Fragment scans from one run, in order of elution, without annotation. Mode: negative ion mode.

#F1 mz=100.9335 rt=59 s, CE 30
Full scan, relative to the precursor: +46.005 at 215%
100.933 100
79.075 12

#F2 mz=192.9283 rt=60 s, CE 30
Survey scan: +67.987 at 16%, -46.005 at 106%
90.933 100
158.146 21
53.911 21

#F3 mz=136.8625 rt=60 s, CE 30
136.862 100
92.920 6
108.899 6
78.959 5
116.995 4

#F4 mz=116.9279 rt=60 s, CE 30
116.928 100
99.926 26
102.642 1
53.562 1
51.119 1
52.469 1

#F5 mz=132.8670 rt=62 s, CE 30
132.867 100
69.400 1
93.874 1

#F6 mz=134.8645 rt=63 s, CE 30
134.865 100
131.517 1
76.468 1
66.999 1
80.385 1
112.746 1

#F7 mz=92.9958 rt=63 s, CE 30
92.995 100
65.014 16
54.362 10
56.658 9

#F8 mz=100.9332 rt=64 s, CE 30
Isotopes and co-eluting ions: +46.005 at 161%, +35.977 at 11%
100.933 100
53.103 13
81.636 13
91.643 12

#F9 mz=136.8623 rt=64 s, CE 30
136.862 100
108.899 6
92.920 5

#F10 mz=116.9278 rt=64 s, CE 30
116.928 100
99.926 24
94.030 1
66.920 1

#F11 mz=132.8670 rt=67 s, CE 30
132.867 100
71.673 1
71.319 1

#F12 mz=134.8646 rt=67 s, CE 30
134.865 100
89.907 1
79.099 1

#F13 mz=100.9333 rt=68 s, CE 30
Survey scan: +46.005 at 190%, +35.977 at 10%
100.933 100
69.686 14
75.218 14
94.232 14

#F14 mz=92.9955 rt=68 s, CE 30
92.996 100
72.113 10
83.225 10
81.366 8

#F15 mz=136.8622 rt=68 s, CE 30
136.862 100
108.899 8
92.920 7
78.959 5
98.041 5

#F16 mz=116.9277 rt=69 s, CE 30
116.928 100
99.926 23
54.040 1
53.018 1

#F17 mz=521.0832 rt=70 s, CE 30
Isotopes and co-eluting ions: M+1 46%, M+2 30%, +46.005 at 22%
299.027 100
282.996 31
521.085 18
340.983 8
208.012 8
301.006 7
225.008 6
165.041 5
250.076 4
303.370 4
431.028 4
118.033 4
56.079 3

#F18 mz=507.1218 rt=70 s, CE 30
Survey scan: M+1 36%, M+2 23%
284.974 100
282.996 19
207.768 12
223.028 7
268.944 5
371.066 4
284.937 3

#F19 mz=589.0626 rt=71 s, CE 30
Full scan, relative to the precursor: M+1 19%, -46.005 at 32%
208.190 100
543.055 94
303.358 40
144.934 27
251.085 27

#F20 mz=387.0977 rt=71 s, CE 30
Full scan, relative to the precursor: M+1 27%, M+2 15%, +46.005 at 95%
165.041 100
248.988 71
367.027 67
307.013 63
223.001 47
216.991 46
149.009 43
336.702 40
327.021 39
312.757 35

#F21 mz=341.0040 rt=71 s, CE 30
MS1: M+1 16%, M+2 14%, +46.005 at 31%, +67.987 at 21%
216.990 100
236.996 55
69.029 32

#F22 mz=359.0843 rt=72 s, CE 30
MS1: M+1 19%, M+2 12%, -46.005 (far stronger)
342.961 100
268.943 17
209.093 11
254.987 10
209.113 9
89.043 8
303.347 7
284.993 6
340.980 6
183.199 5
102.915 5

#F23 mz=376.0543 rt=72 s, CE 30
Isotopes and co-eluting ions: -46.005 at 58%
360.012 100
330.049 58
207.755 26
361.992 21
358.015 15
283.996 13
303.354 11
227.006 11
232.014 10
310.042 10
226.009 9
96.993 8
225.008 8
285.976 8

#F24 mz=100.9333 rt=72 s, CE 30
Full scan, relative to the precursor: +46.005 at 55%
100.933 100
69.093 13

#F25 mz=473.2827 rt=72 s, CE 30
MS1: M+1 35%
473.283 100
267.115 3
303.348 1
457.256 1
298.803 1
364.990 1

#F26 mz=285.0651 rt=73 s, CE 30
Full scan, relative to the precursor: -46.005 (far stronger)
268.942 100
266.965 17
244.982 13
264.988 13
216.989 7
178.991 5
245.008 4
269.078 3
52.000 3

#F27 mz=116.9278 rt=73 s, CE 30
116.928 100
99.926 26
93.669 2
68.868 2
66.462 2
53.113 1

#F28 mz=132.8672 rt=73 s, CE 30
132.867 100
58.830 4

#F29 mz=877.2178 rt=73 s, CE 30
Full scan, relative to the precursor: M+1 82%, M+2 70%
223.028 100
91.022 68
165.040 50
239.060 28
149.009 26
93.001 11
74.991 7
297.047 5
315.057 4

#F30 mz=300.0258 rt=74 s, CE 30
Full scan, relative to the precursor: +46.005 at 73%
300.026 100
283.995 64
267.961 9
150.988 6
151.988 5
282.993 3
59.013 3
209.976 2
282.015 2

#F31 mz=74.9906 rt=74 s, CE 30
59.967 100
74.991 41
73.341 4

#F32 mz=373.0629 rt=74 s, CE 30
357.014 100
225.007 38
358.993 17
208.976 7
91.022 6
243.018 6
282.995 5
266.964 5
150.988 5
89.043 5
223.028 4

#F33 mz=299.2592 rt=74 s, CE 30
282.995 100
299.259 26
150.988 16
266.959 13
149.009 7
283.996 6
208.976 5
151.006 4
253.255 3
59.014 3

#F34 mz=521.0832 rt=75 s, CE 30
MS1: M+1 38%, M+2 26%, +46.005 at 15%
299.027 100
282.995 31
225.007 9
301.006 6
149.008 5
165.040 5
57.034 4
521.085 4
266.964 4
243.018 4
208.975 3

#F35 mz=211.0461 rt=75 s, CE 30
167.107 100
190.993 22
170.988 13
171.005 13
167.143 13

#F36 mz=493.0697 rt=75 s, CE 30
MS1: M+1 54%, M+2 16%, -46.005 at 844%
344.939 100
225.007 65
208.109 22
57.034 19
243.019 18
208.086 15
303.355 12
342.961 11
254.051 9
263.903 9
287.127 8
298.737 8

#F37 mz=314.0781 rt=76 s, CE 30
91.022 100
92.021 20
93.001 17
74.991 10
298.047 4
94.001 4

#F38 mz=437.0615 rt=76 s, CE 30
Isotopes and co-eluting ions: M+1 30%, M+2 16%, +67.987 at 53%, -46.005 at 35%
418.963 100
286.973 18
288.973 13
272.995 9
299.029 9
57.034 8
428.378 8
308.989 8
197.002 8

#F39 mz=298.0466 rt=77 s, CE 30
298.048 100
265.985 24
149.009 16
150.008 13
282.015 13
184.016 12
183.011 7
283.995 3
224.030 3
185.023 3
264.984 2
282.996 2
247.157 1
198.035 1

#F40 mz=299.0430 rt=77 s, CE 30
282.995 100
150.988 19
266.962 15
208.976 5
149.009 5

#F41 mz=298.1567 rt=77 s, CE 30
298.156 100
265.985 7
149.009 5
184.015 4
150.009 4
183.011 4
282.015 3
283.996 1
185.023 1
282.995 1
264.986 1
224.029 1

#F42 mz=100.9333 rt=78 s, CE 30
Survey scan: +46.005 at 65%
100.933 100
84.866 13
62.574 11
69.594 11
55.526 10

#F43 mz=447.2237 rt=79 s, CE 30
225.008 100
243.018 24
208.976 13
447.224 8
87.008 5

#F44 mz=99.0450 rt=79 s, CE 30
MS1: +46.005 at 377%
57.034 100
99.045 25

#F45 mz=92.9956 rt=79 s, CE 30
65.014 100
92.996 95
65.998 23
64.006 10

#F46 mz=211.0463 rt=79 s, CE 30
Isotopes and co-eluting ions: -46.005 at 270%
167.107 100
190.993 29
193.086 13
57.034 12
151.111 11
170.988 11
116.995 9
50.062 8
110.037 8

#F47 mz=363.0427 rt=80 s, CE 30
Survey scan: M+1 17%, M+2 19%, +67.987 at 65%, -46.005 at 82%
344.942 100
226.987 90
255.232 40
317.038 33
302.988 32
346.923 27
322.993 26
238.993 25
55.015 24
128.042 23
57.013 20
96.991 19
346.950 19

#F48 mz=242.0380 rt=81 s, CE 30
225.150 100
181.159 74
224.165 19
224.029 17
198.186 6

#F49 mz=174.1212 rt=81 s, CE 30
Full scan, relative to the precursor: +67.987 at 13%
59.014 100
60.017 28
174.121 15
154.992 6
136.862 6
94.038 5
136.827 4
93.034 4

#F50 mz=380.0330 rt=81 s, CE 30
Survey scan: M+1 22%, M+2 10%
61.988 100
208.120 63
208.144 44
303.352 31
102.975 20
53.971 20
164.205 19

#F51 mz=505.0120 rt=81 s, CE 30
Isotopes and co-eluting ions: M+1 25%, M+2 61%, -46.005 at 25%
358.994 100
284.974 87
451.022 45
377.003 30
282.996 30
342.963 26
433.014 17
302.985 17
225.007 15
272.794 11
463.891 11
52.985 10

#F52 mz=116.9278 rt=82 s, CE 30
116.928 100
99.926 23
73.029 1

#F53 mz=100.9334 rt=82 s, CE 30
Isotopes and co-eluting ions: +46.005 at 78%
100.933 100
57.035 14
97.904 13

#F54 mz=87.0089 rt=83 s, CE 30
87.009 100
79.857 75
60.138 69
56.383 57

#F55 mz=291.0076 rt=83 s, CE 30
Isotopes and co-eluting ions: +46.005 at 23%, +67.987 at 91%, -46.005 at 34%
186.998 100
250.995 73
207.005 60
80.965 47
204.989 35
166.992 34
144.843 33
179.011 33
270.979 33
222.981 32
134.165 29
177.230 29

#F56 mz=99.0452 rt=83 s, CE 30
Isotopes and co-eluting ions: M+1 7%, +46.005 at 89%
57.034 100
99.045 27
86.118 9

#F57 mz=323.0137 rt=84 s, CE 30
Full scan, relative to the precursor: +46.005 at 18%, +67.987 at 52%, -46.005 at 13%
198.999 100
219.005 89
282.980 83
216.989 66
302.987 60
114.028 44
129.127 40

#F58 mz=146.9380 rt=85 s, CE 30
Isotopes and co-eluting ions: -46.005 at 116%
102.949 100
68.996 96
58.959 51
87.925 45
123.946 42
57.975 34
71.912 26
115.989 25

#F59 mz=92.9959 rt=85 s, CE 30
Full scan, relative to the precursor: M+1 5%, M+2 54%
92.996 100
65.014 9
80.872 7

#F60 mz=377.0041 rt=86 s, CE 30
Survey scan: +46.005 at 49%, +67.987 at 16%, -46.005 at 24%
358.993 100
284.974 75
342.962 40
377.003 37
241.219 11
200.206 5
268.944 5
92.004 5
360.973 5
238.774 5
316.987 4
304.764 4

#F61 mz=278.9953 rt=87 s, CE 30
238.996 100
218.987 90
259.002 70
225.009 57
194.823 50
230.986 49
208.984 44

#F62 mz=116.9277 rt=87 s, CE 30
116.928 100
99.926 20
112.247 3

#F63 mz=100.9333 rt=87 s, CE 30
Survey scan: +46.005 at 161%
100.933 100
96.676 26
83.168 25
61.263 25
70.406 24
93.560 23

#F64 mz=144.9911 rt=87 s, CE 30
104.995 100
142.922 62
80.564 50
74.295 47
58.547 46
60.882 46

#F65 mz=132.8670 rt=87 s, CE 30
132.867 100
124.747 4
127.432 4
73.313 4

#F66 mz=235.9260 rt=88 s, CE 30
209.249 100
141.902 85
79.957 75
229.137 48

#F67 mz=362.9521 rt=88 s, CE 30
344.941 100
346.919 64
362.949 39
270.921 16
170.171 4
272.900 4
328.202 3

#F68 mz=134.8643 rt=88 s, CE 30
134.865 100
66.999 3
96.500 3
76.280 2
53.482 2
59.149 2
132.772 2
74.051 2
52.809 2

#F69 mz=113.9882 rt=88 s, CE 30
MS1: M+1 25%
68.996 100
69.999 99
57.898 10
69.076 9

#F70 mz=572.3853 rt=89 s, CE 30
287.286 100
512.363 96
224.068 7
208.981 6
78.959 5
287.250 4
152.995 4
512.276 4
56.930 4

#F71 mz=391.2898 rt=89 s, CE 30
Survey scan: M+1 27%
266.987 100
199.170 93
112.985 82
302.991 39

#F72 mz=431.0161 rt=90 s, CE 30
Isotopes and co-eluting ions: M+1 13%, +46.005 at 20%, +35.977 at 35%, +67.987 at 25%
284.974 100
222.999 99
112.985 87
243.004 74
358.996 74
302.986 74
263.011 67
391.193 53
140.064 48
301.753 47
125.954 47
250.744 45
242.786 43

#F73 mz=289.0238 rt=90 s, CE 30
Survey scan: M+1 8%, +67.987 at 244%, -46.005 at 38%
228.990 100
209.126 84
248.996 71
270.922 55
209.107 39
91.120 32

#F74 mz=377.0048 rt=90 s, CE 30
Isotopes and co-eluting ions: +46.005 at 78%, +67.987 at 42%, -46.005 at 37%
284.974 100
358.995 85
342.962 45
208.056 40
208.034 39
209.003 20
336.999 20
339.410 20
248.108 17
188.999 17

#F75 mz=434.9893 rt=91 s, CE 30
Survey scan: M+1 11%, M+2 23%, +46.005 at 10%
112.985 100
68.996 40
152.996 15
266.990 11

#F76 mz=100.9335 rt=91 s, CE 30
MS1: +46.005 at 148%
100.933 100
52.970 29
78.631 25
76.212 24
98.825 22
84.453 22
50.827 21

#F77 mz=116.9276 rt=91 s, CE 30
116.928 100
99.926 24
56.238 2
82.167 2

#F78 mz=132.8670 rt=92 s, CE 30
132.867 100
93.764 3
103.119 3
66.208 3
81.361 3

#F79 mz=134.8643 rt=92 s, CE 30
134.865 100
108.100 3
64.093 3
129.870 3

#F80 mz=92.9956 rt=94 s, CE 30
92.996 100
56.886 14
59.580 12

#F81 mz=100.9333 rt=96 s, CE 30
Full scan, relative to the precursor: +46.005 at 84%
100.933 100
57.034 27

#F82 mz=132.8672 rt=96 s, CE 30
132.867 100
71.712 4
100.930 4
72.871 3
53.100 3
125.433 3
58.077 3

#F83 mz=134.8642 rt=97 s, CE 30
134.865 100
66.999 3
54.170 3
57.781 3
53.405 3

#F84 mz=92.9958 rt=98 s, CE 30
92.996 100
61.922 8

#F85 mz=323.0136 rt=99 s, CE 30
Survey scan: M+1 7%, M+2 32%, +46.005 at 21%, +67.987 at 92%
198.999 100
219.005 97
282.980 89
120.104 53
262.995 50
207.076 46
192.990 42

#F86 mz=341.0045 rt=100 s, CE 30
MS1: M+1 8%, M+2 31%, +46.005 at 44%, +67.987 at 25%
216.988 100
341.003 78
236.996 73
280.983 64
300.991 45
323.399 38
177.953 34
97.066 32
52.975 31
69.897 31

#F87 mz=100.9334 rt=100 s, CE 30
57.034 100
100.933 15

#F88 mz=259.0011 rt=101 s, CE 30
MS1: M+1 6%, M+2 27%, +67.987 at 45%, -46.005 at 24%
174.999 100
154.992 100
59.014 74
218.988 70
238.994 70
87.009 69
259.003 67
195.007 43
192.989 43
57.034 38
230.987 37
199.000 36
190.993 33
181.904 29

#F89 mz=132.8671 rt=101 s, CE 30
132.867 100
78.549 5
53.798 5
84.819 5
110.074 5
124.696 5
51.252 5
77.775 4

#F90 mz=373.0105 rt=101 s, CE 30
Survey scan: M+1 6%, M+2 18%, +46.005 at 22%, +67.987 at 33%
269.002 100
228.990 97
248.995 93
332.997 59
318.146 50
56.059 50
119.862 46
143.998 45
75.927 39

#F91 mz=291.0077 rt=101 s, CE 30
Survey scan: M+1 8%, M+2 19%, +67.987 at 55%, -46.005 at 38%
186.999 100
207.005 87
270.981 67
166.993 66
210.241 53
250.994 38
96.861 37
253.157 34
123.898 34
113.059 33

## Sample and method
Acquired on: Thermo Q Exactive HF hybrid Orbitrap
Run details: run type: pooled QC; chromatography: HILIC; XBridge BEH Amide (100 x 2.1mm,2.5um); material: HEK cells
Study: Photoaffinity ligand of Cystic Fibrosis corrector VX-445 identifies SCCPDH as an off-target
Accession: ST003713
